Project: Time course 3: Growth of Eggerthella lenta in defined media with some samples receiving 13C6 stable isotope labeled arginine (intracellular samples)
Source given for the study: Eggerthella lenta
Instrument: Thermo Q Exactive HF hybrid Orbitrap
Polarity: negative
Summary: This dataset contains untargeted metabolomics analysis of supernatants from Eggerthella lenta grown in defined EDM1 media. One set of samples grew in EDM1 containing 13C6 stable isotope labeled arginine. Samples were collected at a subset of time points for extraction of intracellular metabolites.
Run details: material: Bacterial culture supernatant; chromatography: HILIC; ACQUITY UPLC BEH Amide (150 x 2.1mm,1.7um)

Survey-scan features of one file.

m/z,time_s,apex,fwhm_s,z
135.903,598,7.5e3,9,-
173.082,598,7.3e3,18,-
167.837,598,1.8e4,24,-
266.873,598,1.2e4,7,-
247.893,598,7.3e3,13,-
218.877,599,2.0e4,47,-
132.923,599,1.9e4,42,-
254.917,599,1.8e4,9,-
212.130,599,1.5e4,4,-
200.859,599,1.2e4,16,-
144.917,599,9.0e3,6,-
185.093,599,7.1e3,13,-
220.873,599,6.8e3,25,-
100.916,600,1.3e4,16,-
162.914,600,8.0e3,19,-
115.944,600,3.7e4,16,-
159.979,600,2.6e4,29,-
61.998,600,2.4e4,14,-
144.955,600,1.8e4,39,-
115.916,600,1.6e4,19,-
145.942,600,1.5e4,36,-
116.058,600,1.1e4,41,-
200.851,600,9.8e3,13,-
173.922,600,9.5e3,4,-
96.987,600,7.9e3,36,-
117.075,600,6.8e3,61,-
396.892,603,8.2e3,22,-
114.989,603,7.7e3,25,-
186.934,603,6.8e3,9,-
189.932,604,3.0e4,33,-
226.966,604,2.9e4,22,-
212.020,604,1.4e4,28,-
229.901,604,1.7e4,25,-
104.954,604,7.9e3,29,-
256.847,604,7.4e3,11,-
310.888,604,7.3e3,9,-
144.930,605,7.4e3,5,-
115.943,607,3.1e4,10,-
322.914,607,9.3e3,13,-
300.920,607,8.5e3,18,-
147.000,608,1.3e4,13,-
294.954,608,1.3e4,21,-
117.023,608,1.2e4,7,-
330.900,608,8.8e3,13,-
306.909,608,7.5e3,23,-
160.976,609,2.9e4,34,-
146.959,609,8.3e3,6,-
278.938,609,7.8e3,14,-
209.949,609,7.5e3,25,-
124.955,609,7.5e3,53,-
116.905,610,1.8e4,7,-
112.964,610,1.2e4,25,-
116.997,611,1.3e4,23,-
130.984,611,1.3e4,29,-
304.909,611,1.2e4,17,-
189.921,611,9.1e3,69,-
175.969,612,1.4e4,26,-
210.950,612,1.3e4,27,-
241.892,612,7.4e3,5,-
290.854,612,7.3e3,11,-
152.905,612,6.8e3,20,-
129.936,615,5.9e4,33,-
91.019,615,4.8e4,11,-
113.007,615,1.3e4,40,-
243.956,615,8.0e3,26,-
116.931,615,1.7e4,9,-
91.030,615,7.1e3,44,-
173.968,615,7.0e3,23,-
186.077,615,6.9e3,26,-
189.889,616,8.1e3,23,-
78.986,617,6.9e3,16,-
211.915,618,8.4e3,63,-
146.998,619,1.8e4,24,-
101.924,619,8.2e3,58,-
100.953,619,7.9e3,5,-
157.098,620,7.2e3,55,-
119.035,621,3.4e4,168,-
91.000,621,1.8e4,10,-
163.914,621,7.5e3,28,-
116.906,622,1.4e4,17,-
144.893,622,8.0e3,18,-
100.915,622,8.0e3,15,-
343.894,622,7.0e3,51,-
128.062,622,1.1e4,70,-
116.953,623,1.4e4,8,-
113.009,623,1.1e4,12,-
290.854,623,7.0e3,5,-
115.926,625,1.2e4,10,-
405.864,627,9.3e3,52,-
146.961,628,4.0e4,6,-
115.899,628,1.9e4,12,-
288.937,628,1.8e4,24,-
173.885,628,1.1e4,15,-
138.020,628,9.8e3,4,-
148.910,628,9.1e3,51,-
243.918,628,8.5e3,43,-
175.959,629,6.2e4,37,-
248.910,629,2.4e4,29,-
164.927,629,2.2e4,38,-
161.903,629,9.8e3,29,-
175.925,629,2.7e4,37,-
147.947,629,1.2e4,24,-
191.946,630,5.7e4,48,-
171.932,630,4.5e4,41,-
174.998,630,2.3e4,23,-
164.898,630,1.7e4,41,-
130.937,630,1.3e4,29,-
208.917,630,1.2e4,28,-
268.869,630,1.1e4,22,-
206.906,630,7.7e3,40,-
305.918,630,7.3e3,25,-
119.908,631,3.7e4,40,-
246.887,631,2.4e4,36,-
378.868,631,1.4e4,15,-
97.931,631,1.3e4,58,-
316.897,631,1.3e4,45,-
194.897,631,1.1e4,44,-
242.176,631,8.7e3,51,-
165.894,632,5.7e4,40,-
388.874,632,3.3e4,62,-
440.889,632,2.2e4,27,-
175.930,632,1.7e4,37,-
434.872,632,1.7e4,18,-
310.880,632,1.4e4,25,-
520.833,632,8.6e3,16,-
308.907,632,8.1e3,18,-
173.082,632,6.9e3,25,-
321.904,633,2.3e4,22,-
378.919,633,1.4e4,61,-
326.853,633,1.2e4,25,-
294.915,633,1.3e4,44,-
146.961,634,4.7e4,9,-
310.931,634,4.0e4,47,-
174.913,634,2.5e4,15,-
176.952,634,1.7e4,13,-
174.947,634,1.4e4,22,-
121.905,634,1.2e4,23,-
389.892,634,1.2e4,23,-
212.063,634,9.5e3,48,-
100.915,634,7.6e3,12,-
372.902,635,4.6e4,29,-
322.887,635,2.4e4,28,-
146.935,635,2.1e4,8,-
212.017,635,1.6e4,16,-
390.874,635,1.6e4,27,-
502.860,635,1.4e4,19,-
173.883,635,1.2e4,17,-
128.009,635,1.1e4,48,-
130.966,635,1.1e4,27,-
146.973,635,9.5e3,10,-
158.046,635,7.2e3,7,-
325.862,636,2.4e4,37,-
450.845,636,1.8e4,26,-
147.000,636,1.7e4,4,-
115.945,636,1.5e4,4,-
116.953,636,1.3e4,5,-
518.832,636,1.2e4,27,-
85.947,636,9.9e3,27,-
191.928,636,7.0e3,6,-
226.928,637,3.7e4,36,-
192.900,637,3.4e4,69,-
116.996,637,1.5e4,15,-
466.817,637,1.4e4,17,-
570.848,637,9.6e3,20,-
310.858,637,9.3e3,43,-
452.845,637,8.4e3,16,-
534.805,637,7.4e3,16,-
314.874,637,7.3e3,48,-
132.030,637,7.0e3,14,-
178.949,637,3.7e4,38,-
142.929,637,2.2e4,13,-
176.960,637,2.2e4,32,-
182.871,637,7.5e3,27,-
117.024,637,6.9e3,4,-
259.934,638,2.2e4,50,-
337.877,638,1.5e4,46,-
394.840,638,1.2e4,21,-
365.884,638,1.1e4,23,-
327.922,638,1.1e4,43,-
324.882,638,9.1e3,28,-
446.856,639,7.3e3,24,-
100.905,640,8.9e3,18,-
327.859,640,1.0e4,49,-
225.927,640,7.4e3,34,-
214.081,640,7.1e3,70,-
117.042,643,1.3e4,16,-
146.972,643,1.3e4,4,-
266.851,643,7.3e3,45,-
146.961,645,2.9e4,9,-
174.914,645,1.9e4,11,-
173.884,645,9.6e3,28,-
290.854,645,7.9e3,59,-
146.934,647,1.8e4,9,-
456.862,649,1.7e4,59,-
223.902,649,1.3e4,82,-
116.930,649,1.2e4,15,-
145.931,649,1.1e4,40,-
128.037,649,8.9e3,15,-
242.176,650,7.3e3,24,-
146.960,651,2.2e4,5,-
